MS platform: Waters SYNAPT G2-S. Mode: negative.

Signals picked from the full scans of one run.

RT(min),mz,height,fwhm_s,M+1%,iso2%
6.67,155.108,7.3e2,4,-,-
6.67,120.996,7.1e2,5,-,-
6.67,377.156,6.3e2,4,-,-
6.67,209.118,6.0e2,7,-,-
6.67,293.141,3.4e2,15,-,-
6.67,296.151,3.1e2,6,-,-
6.67,469.207,2.9e2,8,-,-
6.69,379.142,2.0e3,6,-,-
6.69,267.161,1.3e3,6,-,-
6.69,263.129,1.2e3,6,-,-
6.69,467.229,1.2e3,4,-,-
6.69,509.236,7.3e2,6,-,-
6.69,273.170,6.0e2,5,-,-
6.69,275.095,5.6e2,5,-,-
6.69,441.088,3.7e2,6,-,-
6.69,529.064,3.2e2,14,-,-
6.71,242.176,3.9e3,3,-,-
6.71,149.061,3.1e3,12,10,-
6.71,417.212,2.1e3,5,28,-
6.71,307.031,1.7e3,8,16,-
6.71,407.171,7.2e2,5,-,-
6.71,536.249,5.8e2,6,-,-
6.71,381.187,5.3e2,11,-,-
6.71,247.100,4.5e2,31,-,-
6.71,468.950,4.4e2,12,-,-
6.71,280.118,3.7e2,9,-,-
6.71,453.174,3.1e2,15,-,-
6.72,212.129,4.1e3,3,-,-
6.72,305.161,2.4e3,4,-,-
6.72,265.144,2.3e3,4,-,-
6.72,429.213,1.4e3,5,-,-
6.72,346.168,8.4e2,10,-,-
6.72,257.176,7.0e2,11,-,-
6.72,278.140,5.4e2,4,-,-
6.72,299.186,3.7e2,25,-,-
6.72,412.204,3.3e2,16,-,-
6.72,559.115,2.6e2,12,-,-
6.74,219.106,1.4e3,3,-,-
6.74,294.171,7.9e2,11,-,-
6.74,225.150,7.1e2,6,-,-
6.74,245.012,7.0e2,16,-,-
6.76,451.198,1.0e3,9,-,-
6.76,677.355,9.9e2,9,-,-
6.76,291.001,7.5e2,12,-,-
6.76,258.992,5.2e2,22,-,-
6.76,361.153,4.7e2,15,-,-
6.76,539.251,4.3e2,13,-,-
6.76,339.182,3.6e2,9,-,-
6.78,268.156,3.0e3,5,25,-
6.78,403.234,2.3e3,7,15,-
6.78,345.156,1.7e3,7,-,-
6.78,363.217,9.3e2,4,-,-
6.78,288.091,9.1e2,8,-,-
6.78,217.017,9.1e2,13,-,-
6.78,248.129,6.8e2,9,-,-
6.78,158.065,3.7e2,5,-,-
6.78,468.955,2.6e2,7,-,-
6.80,212.129,3.9e3,5,-,-
6.80,429.177,3.5e3,6,-,-
6.80,363.148,1.8e3,5,-,-
6.80,378.011,1.1e3,8,-,-
6.80,409.188,9.2e2,5,-,-
6.80,226.017,5.3e2,10,-,-
6.80,362.144,4.6e2,10,-,-
6.80,339.019,3.8e2,9,-,-
6.80,339.055,3.1e2,6,-,-
6.80,411.074,3.1e2,7,-,-
6.80,290.142,2.8e2,8,-,-
6.82,257.082,5.0e3,6,-,-
6.82,214.145,3.1e3,5,-,-
6.82,270.171,2.0e3,7,-,-
6.82,215.129,1.9e3,6,-,-
6.82,397.221,1.3e3,8,-,-
6.82,370.984,1.0e3,8,-,-
6.82,381.192,8.0e2,7,-,-
6.82,285.041,5.8e2,17,-,-
6.82,555.046,5.7e2,71,-,-
6.84,393.029,1.8e3,8,27,-
6.84,454.154,1.5e3,4,-,-
6.84,213.149,1.4e3,3,-,-
6.84,429.214,1.3e3,9,-,-
6.84,296.188,1.3e3,5,-,-
6.84,243.033,8.9e2,12,-,-
6.84,208.098,6.4e2,6,-,-
6.84,247.010,5.8e2,13,-,-
6.84,211.133,5.4e2,7,-,-
6.84,449.182,3.9e2,7,-,-
6.84,555.115,3.7e2,8,-,-
6.86,337.039,3.5e3,10,20,-
6.86,330.138,2.1e3,7,-,-
6.86,162.023,1.4e3,5,-,-
6.86,417.213,1.4e3,5,-,-
6.86,362.070,1.1e3,9,29,-
6.86,263.130,8.2e2,11,-,-
6.86,313.071,8.1e2,8,-,-
6.86,383.045,7.3e2,9,-,-
6.86,295.156,6.9e2,7,-,-
6.86,377.175,5.8e2,10,-,-
6.86,169.123,5.4e2,11,-,-
6.86,367.176,3.9e2,8,-,-
